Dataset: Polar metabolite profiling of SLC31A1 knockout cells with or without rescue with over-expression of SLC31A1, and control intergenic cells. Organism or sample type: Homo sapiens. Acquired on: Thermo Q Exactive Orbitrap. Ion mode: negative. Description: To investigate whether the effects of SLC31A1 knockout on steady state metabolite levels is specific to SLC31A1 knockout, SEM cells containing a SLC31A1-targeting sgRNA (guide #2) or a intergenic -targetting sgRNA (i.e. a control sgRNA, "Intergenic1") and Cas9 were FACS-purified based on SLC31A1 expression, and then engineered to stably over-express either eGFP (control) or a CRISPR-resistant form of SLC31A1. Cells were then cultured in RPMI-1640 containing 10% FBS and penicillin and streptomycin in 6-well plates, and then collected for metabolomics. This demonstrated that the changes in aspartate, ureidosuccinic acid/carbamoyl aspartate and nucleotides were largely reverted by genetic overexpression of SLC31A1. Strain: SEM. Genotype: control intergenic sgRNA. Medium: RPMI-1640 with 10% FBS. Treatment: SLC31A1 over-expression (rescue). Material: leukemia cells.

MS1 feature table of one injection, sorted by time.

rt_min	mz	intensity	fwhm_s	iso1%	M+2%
11.20	379.032	1.9e6	5	12	3
11.20	456.993	1.0e6	9	13	-
11.20	407.028	9.9e5	3	13	-
11.20	376.020	8.8e5	3	-	-
11.20	422.999	8.3e5	9	-	-
11.20	307.047	5.2e5	3	6	-
11.20	378.036	5.1e5	3	-	-
11.20	453.033	4.8e5	5	16	-
11.21	191.019	2.7e6	10	-	-
11.23	76.970	1.3e6	14	-	-
11.23	95.980	9.7e5	13	-	-
11.23	88.988	7.2e5	8	-	-
11.23	96.977	7.2e5	8	-	-
11.25	415.036	6.8e5	13	-	-
11.26	135.026	6.6e5	10	-	-
11.29	566.051	1.3e6	9	26	-
11.29	402.995	1.0e6	10	-	-
11.29	437.018	9.5e5	10	16	-
11.29	228.996	8.8e5	8	2	-
11.34	123.999	2.5e6	6	6	-
11.34	106.041	2.0e6	6	-	-
11.34	116.928	8.3e5	6	-	-
11.34	135.024	7.1e5	14	-	-
11.34	107.036	7.0e5	6	-	-
11.34	145.052	6.0e5	6	-	-
11.37	306.940	4.1e6	4	10	2
11.37	138.019	4.0e6	6	-	-
11.37	426.937	3.1e6	3	15	13
11.37	276.929	2.4e6	4	9	-
11.37	479.949	2.0e6	3	23	-
11.37	362.993	2.0e6	3	17	58
11.37	351.037	2.0e6	4	11	5
11.37	321.027	1.8e6	3	9	-
11.37	297.912	1.6e6	4	-	-
11.37	257.981	1.5e6	3	18	11
11.37	275.013	1.3e6	4	11	-
11.37	289.937	1.1e6	3	9	-
11.37	245.971	1.0e6	4	-	-
11.37	310.988	9.9e5	14	-	-
11.37	458.902	9.7e5	3	12	51
11.37	293.176	9.7e5	4	26	-
11.37	303.083	7.8e5	3	-	-
11.37	125.006	7.8e5	5	-	-
11.37	410.960	7.7e5	3	10	-
11.37	259.984	7.1e5	3	-	-
11.37	602.987	6.8e5	3	30	-
11.37	350.975	6.1e5	3	-	-
11.37	350.041	6.1e5	4	-	-
11.37	449.938	5.8e5	4	-	-
11.37	276.987	5.2e5	4	-	-
11.37	378.037	4.9e5	4	-	-
11.37	494.890	4.9e5	6	-	-
11.45	80.965	3.2e6	5	-	-
11.45	75.009	2.2e6	5	-	-
11.45	76.970	1.5e6	5	-	-
11.45	175.036	7.9e5	8	-	-
11.45	96.977	7.3e5	5	-	-
11.45	228.996	6.8e5	5	-	-
11.45	257.981	6.5e5	4	-	-
11.45	88.004	5.0e5	7	-	-
11.47	163.025	4.5e6	5	-	-
11.47	95.980	9.8e5	5	-	-
11.53	306.940	2.4e6	5	13	-
11.53	303.083	2.3e6	4	10	-
11.53	392.016	1.5e6	4	-	-
11.53	479.949	1.4e6	3	20	-
11.53	289.937	1.4e6	4	8	-
11.53	351.038	1.3e6	4	-	-
11.53	505.988	1.2e6	5	-	-
11.53	285.073	8.8e5	4	-	-
11.53	388.966	8.5e5	4	16	-
11.53	310.988	8.4e5	5	-	-
11.53	379.033	7.9e5	5	14	-
11.53	407.027	7.0e5	5	-	-
11.53	335.043	6.8e5	5	-	-
11.53	276.929	6.8e5	5	-	-
11.53	429.087	6.2e5	4	-	-
11.53	132.030	6.1e5	11	-	-
11.53	321.027	5.5e5	4	-	-
11.53	602.987	5.1e5	4	-	-
11.55	458.902	5.9e5	5	18	52
11.56	306.985	5.0e6	4	11	8
11.56	123.999	3.3e6	6	5	4
11.56	426.937	1.7e6	5	13	-
11.56	362.993	1.3e6	4	-	-
11.56	191.019	1.3e6	6	-	-
11.56	106.041	1.2e6	6	-	-
11.56	194.906	1.2e6	6	-	-
11.56	275.013	1.1e6	5	-	-
11.56	116.928	1.1e6	6	-	-
11.56	237.124	1.0e6	5	-	-
11.56	241.012	1.0e6	5	-	-
11.56	297.912	8.5e5	6	-	-
11.56	108.004	7.9e5	6	-	-
11.56	293.176	6.8e5	5	20	-
11.56	122.036	6.6e5	6	-	-
11.56	245.971	6.5e5	5	-	-
11.56	228.996	6.3e5	5	-	-
11.56	125.006	5.4e5	6	-	-
11.56	232.924	5.4e5	3	-	-
11.56	364.990	5.2e5	4	-	-
11.56	154.947	5.1e5	6	-	-
11.56	255.233	5.1e5	5	-	-
11.56	349.022	5.1e5	4	-	-
11.61	363.002	5.9e5	6	-	-
11.63	422.026	3.9e6	3	-	-
11.63	393.012	2.5e6	3	14	-
11.63	424.026	2.2e6	3	27	-
11.63	426.937	2.2e6	3	17	15
11.63	362.993	1.7e6	3	17	-
11.63	334.010	1.6e6	9	-	-
11.63	505.988	7.7e5	8	-	-
11.63	391.933	7.1e5	4	23	-
11.63	392.016	6.6e5	3	-	-
11.63	351.037	6.6e5	3	-	-
11.63	350.975	5.2e5	3	-	-
11.63	453.033	4.9e5	4	12	-
11.72	237.025	4.5e6	6	8	2
11.72	306.985	3.6e6	3	12	-
11.72	138.019	3.1e6	16	-	-
11.72	306.940	1.6e6	4	10	-
11.72	426.937	1.6e6	7	15	13
11.72	246.990	1.4e6	3	6	-
11.72	362.993	1.4e6	7	15	40
11.72	257.981	1.3e6	3	13	25
11.72	275.013	9.6e5	3	-	-
11.72	790.937	8.4e5	8	-	-
11.72	300.949	8.0e5	8	-	-
11.72	297.912	7.9e5	7	-	-
11.72	303.916	6.9e5	4	10	-
11.72	178.982	6.2e5	10	-	-
11.72	261.966	6.1e5	6	-	-
11.72	263.021	5.2e5	3	-	-
11.75	194.906	1.4e6	10	-	-
11.75	75.009	1.4e6	5	-	-
11.75	106.041	8.7e5	7	-	-
11.75	161.009	8.4e5	10	-	-
11.75	109.041	7.8e5	7	-	-
11.75	145.014	4.9e5	10	-	-
11.79	393.012	6.9e5	2	-	-
11.83	237.025	3.1e6	3	8	-
11.83	330.960	2.5e6	3	11	8
11.83	313.004	2.1e6	3	7	-
11.83	360.971	1.9e6	3	12	-
11.83	306.940	1.4e6	3	-	-
11.83	251.986	1.3e6	3	-	-
11.83	329.964	7.1e5	3	-	-
11.83	297.912	6.7e5	3	-	-
11.83	157.014	6.5e5	6	-	-
11.83	351.037	5.8e5	3	-	-
11.83	312.007	5.0e5	3	-	-
11.83	359.974	4.8e5	3	-	-
11.85	426.937	1.1e6	2	-	-
11.85	362.993	9.0e5	3	-	-
11.90	330.960	2.0e6	5	10	-
11.90	363.938	9.1e5	4	-	-
11.90	393.948	6.9e5	4	-	-
11.91	252.983	4.7e6	6	2	4
11.91	303.916	1.4e6	6	-	-
11.91	251.986	1.2e6	6	-	-
11.91	312.008	7.9e5	8	-	-
11.91	329.964	5.6e5	5	-	-
11.91	306.940	5.0e5	6	-	-
11.93	395.027	5.1e6	6	13	2
11.93	237.025	3.6e6	6	8	-
11.93	393.013	3.3e6	3	12	-
11.93	335.007	3.1e6	3	9	-
11.93	364.021	2.1e6	4	-	-
11.93	425.038	1.6e6	6	-	-
11.93	422.027	1.4e6	5	-	-
11.93	394.032	1.3e6	6	-	-
11.93	505.989	1.1e6	5	-	-
11.93	351.038	1.1e6	8	12	-
11.93	349.022	1.0e6	3	9	18
11.93	321.027	8.9e5	4	8	-
11.93	237.124	8.0e5	9	-	-
11.93	392.016	8.0e5	6	-	-
11.93	293.032	7.9e5	6	-	-
11.93	363.002	7.9e5	4	-	-
11.93	334.011	7.8e5	4	-	-
11.93	297.912	6.9e5	6	-	-
11.94	138.020	4.2e6	8	-	-
11.94	123.999	3.5e6	6	5	-
11.94	306.986	3.4e6	5	11	8
11.94	105.019	2.9e6	6	-	-
11.94	201.004	2.2e6	6	-	-
11.94	83.025	1.6e6	5	-	-
11.94	109.041	1.6e6	6	-	-
11.94	106.041	1.5e6	6	-	-
11.94	219.014	1.5e6	6	-	-
11.94	172.958	1.5e6	10	-	-
11.94	362.993	1.4e6	5	-	-
11.94	304.996	1.3e6	6	-	-
11.94	426.937	1.3e6	5	-	-
11.94	171.910	1.1e6	6	-	-
11.94	257.982	1.0e6	3	12	-
11.94	275.013	9.9e5	5	15	15
11.94	116.928	9.8e5	8	-	-
11.94	122.036	9.7e5	6	-	-
11.94	108.020	6.3e5	6	-	-
11.94	148.052	6.0e5	6	-	-
11.94	193.035	5.4e5	8	-	-
11.94	134.036	5.4e5	6	-	-
11.94	157.014	5.4e5	6	-	-
11.94	136.051	5.2e5	6	-	-
11.94	186.934	5.2e5	6	-	-
11.94	125.036	5.0e5	6	-	-
11.96	209.030	4.5e6	8	8	-
11.96	306.015	4.5e6	8	-	-
11.96	313.004	4.0e6	8	-	-
11.96	117.019	3.3e6	8	-	-
11.96	246.990	3.1e6	5	5	-
11.96	243.895	2.7e6	4	-	-
11.96	100.988	2.2e6	6	-	-
11.96	305.069	1.8e6	6	-	-
11.96	333.927	1.8e6	5	13	-
11.96	396.047	1.8e6	4	-	-
11.96	205.016	1.6e6	8	-	-
11.96	155.915	1.6e6	6	-	-
11.96	359.975	1.6e6	8	-	-
11.96	133.014	1.5e6	8	-	-
11.96	283.994	1.3e6	8	-	-
11.96	96.970	1.3e6	11	-	-
11.96	99.009	1.2e6	8	-	-
11.96	241.916	1.1e6	6	-	-
11.96	390.982	1.0e6	6	-	-
11.96	255.233	8.6e5	9	14	-
11.96	614.149	8.4e5	6	21	-
11.96	323.043	8.3e5	6	-	-
11.96	100.934	7.9e5	6	-	-
11.96	293.176	7.8e5	8	-	-
11.96	147.030	7.8e5	8	-	-
11.96	280.960	7.6e5	5	-	-
11.96	166.975	7.5e5	8	-	-
11.96	198.934	7.4e5	6	-	-
11.96	99.926	7.2e5	6	-	-
11.96	245.994	7.2e5	5	-	-
11.96	108.004	6.7e5	8	-	-
11.96	239.003	6.7e5	8	-	-
11.96	220.993	6.6e5	5	-	-
11.96	232.014	6.5e5	5	-	-
11.96	175.005	6.3e5	8	-	-
11.96	158.009	5.4e5	6	-	-
11.96	369.048	5.1e5	10	13	-
11.96	191.019	5.1e5	8	-	-
11.96	617.152	4.8e5	7	16	-
11.98	310.971	5.6e5	5	-	-
12.04	362.993	7.2e5	4	-	-
12.06	288.949	4.8e6	3	-	-
12.06	270.939	2.0e6	4	-	-
12.06	282.957	1.7e6	3	-	-
12.06	287.953	1.2e6	4	-	-
12.06	376.894	1.2e6	4	19	10
12.06	366.927	7.9e5	5	-	-
12.06	299.916	6.6e5	5	25	-
12.06	264.946	5.1e5	3	-	-
12.06	269.942	4.9e5	3	-	-
12.07	246.990	4.8e6	3	-	-
12.07	306.015	4.7e6	3	-	-
12.07	306.985	4.4e6	3	11	12
12.07	105.019	4.3e6	6	-	-
12.07	364.020	4.0e6	4	-	-
12.07	132.995	3.9e6	6	-	-
12.07	349.022	3.8e6	4	-	-
12.07	394.031	3.6e6	4	-	-
12.07	204.979	3.5e6	6	-	-
12.07	336.025	3.3e6	3	-	-
12.07	422.026	3.0e6	6	-	-
12.07	321.027	2.9e6	4	-	-
12.07	243.895	2.6e6	3	-	-
12.07	505.988	2.6e6	3	-	-
12.07	257.981	2.4e6	3	-	-
12.07	504.930	2.3e6	3	-	-
12.07	146.046	2.3e6	6	-	-
12.07	263.021	2.2e6	3	-	-
12.07	351.037	2.0e6	3	-	-
12.07	291.016	1.9e6	6	-	-
12.07	503.055	1.8e6	6	-	-
12.07	425.038	1.8e6	4	-	-
12.07	245.994	1.5e6	3	-	-
12.07	261.006	1.4e6	3	-	-
12.07	232.014	1.3e6	3	-	-
12.07	251.961	1.3e6	4	-	-
12.07	88.991	1.1e6	5	-	-
12.07	594.926	1.1e6	3	43	-
12.07	510.956	1.1e6	4	-	-
12.07	131.999	1.1e6	6	-	-
12.07	107.036	1.1e6	6	-	-
12.07	274.985	1.1e6	8	-	-
12.07	110.970	1.0e6	11	-	-
12.07	203.000	1.0e6	5	-	-
12.07	323.042	1.0e6	4	-	-
12.07	221.938	1.0e6	4	-	-
12.07	426.937	9.4e5	5	-	-
12.07	290.947	8.8e5	4	-	-
12.07	203.983	8.8e5	5	-	-
12.07	237.124	8.8e5	4	-	-
12.07	255.233	8.6e5	4	-	-
12.07	200.965	8.5e5	10	-	-
12.07	614.148	8.2e5	3	-	-
12.07	128.968	7.8e5	6	-	-
12.07	161.026	7.8e5	5	-	-
12.07	259.984	7.2e5	3	-	-
12.07	350.041	7.2e5	4	-	-
12.07	234.025	7.1e5	4	-	-
12.07	293.176	6.8e5	4	-	-
12.07	131.036	6.0e5	6	-	-
12.07	458.902	5.8e5	3	-	-
12.07	114.984	5.7e5	5	-	-
12.07	350.975	5.1e5	3	-	-
12.07	84.009	5.1e5	29	-	-
12.07	150.031	5.0e5	5	-	-
12.07	235.026	4.9e5	6	-	-
12.10	83.025	3.4e6	6	-	-
12.10	106.041	2.1e6	6	-	-
12.10	122.036	1.7e6	6	-	-
12.10	98.025	1.1e6	29	-	-
12.10	111.020	1.1e6	10	-	-
12.10	108.020	9.9e5	5	-	-
12.10	95.025	9.8e5	6	-	-
12.10	125.036	9.3e5	6	-	-
12.10	107.025	9.3e5	5	-	-
12.10	136.051	8.5e5	6	-	-
12.10	134.036	8.5e5	6	-	-
12.10	99.020	7.6e5	6	-	-
12.10	113.036	7.1e5	6	-	-
12.10	148.052	6.3e5	5	-	-
12.10	86.025	6.0e5	6	-	-
12.10	152.046	5.7e5	6	-	-
12.10	97.041	5.6e5	6	-	-
12.10	138.031	5.5e5	6	-	-
12.10	123.020	5.2e5	6	-	-
12.15	281.997	5.2e6	4	-	-
12.15	360.971	5.0e6	4	13	-
12.15	298.917	4.7e6	3	10	5
12.15	307.011	4.6e6	3	10	-
12.15	504.930	4.4e6	4	26	16
12.15	287.953	3.9e6	4	-	-
12.15	313.004	3.8e6	14	8	3
12.15	243.895	3.2e6	4	-	-
12.15	209.976	2.7e6	8	-	-
12.15	366.927	2.7e6	4	14	7
12.15	155.915	2.5e6	6	-	-
12.15	251.961	2.1e6	8	17	-
12.15	367.032	2.0e6	3	-	-
12.15	269.943	1.7e6	4	-	-
12.15	348.916	1.6e6	4	15	4
12.15	289.949	1.4e6	4	22	-
12.15	290.946	1.4e6	3	-	-
12.15	423.023	1.3e6	3	15	-
12.15	276.004	1.3e6	3	8	43
12.15	233.011	1.2e6	3	-	-
12.15	359.975	1.2e6	4	-	-
12.15	594.926	1.2e6	3	28	10
12.15	395.026	1.2e6	3	-	-
12.15	252.983	1.2e6	5	-	-
12.15	306.015	1.1e6	3	-	-
12.15	337.022	1.1e6	3	-	-
12.15	365.017	1.1e6	4	10	-
12.15	369.048	1.0e6	16	14	-
12.15	442.017	1.0e6	13	-	-
12.15	234.025	1.0e6	4	-	-
12.15	312.008	9.8e5	8	-	-
12.15	376.894	8.9e5	3	-	-
12.15	304.996	8.8e5	4	-	-
12.15	611.145	8.7e5	3	25	-
12.15	390.982	8.2e5	4	-	-
12.15	402.995	7.6e5	10	16	-
12.15	365.931	7.6e5	4	-	-
12.15	510.957	7.6e5	4	21	-
12.15	314.946	7.3e5	5	-	-
12.15	192.961	7.1e5	5	-	-
12.15	397.043	7.0e5	3	-	-
12.15	264.946	6.7e5	3	-	-
12.15	211.971	6.1e5	8	-	-
12.15	284.990	5.8e5	5	-	-
12.15	438.948	5.7e5	4	-	-
12.15	392.924	5.5e5	4	24	-
12.15	588.935	5.3e5	4	34	-
12.15	271.938	5.1e5	5	24	-
12.15	263.021	5.0e5	3	-	-
12.15	272.936	4.9e5	5	-	-
12.15	284.998	4.9e5	5	-	-
12.17	393.013	2.2e6	5	12	-
12.17	349.022	5.9e5	5	-	-
12.17	392.016	4.9e5	5	-	-
12.23	171.910	3.7e6	10	-	-
12.23	426.937	2.5e6	3	-	-
12.23	362.993	2.5e6	3	15	-
12.23	138.970	1.7e6	11	-	-
12.23	231.014	1.1e6	8	-	-
12.23	283.996	7.6e5	8	-	-
12.23	219.014	6.6e5	8	-	-
12.23	330.960	6.3e5	8	-	-
12.23	352.041	6.2e5	3	-	-
12.23	309.916	5.9e5	3	-	-
12.23	252.914	4.9e5	8	-	-
12.26	194.927	4.2e6	6	-	-
12.26	166.014	1.4e6	37	-	-
12.26	196.885	1.2e6	10	-	-
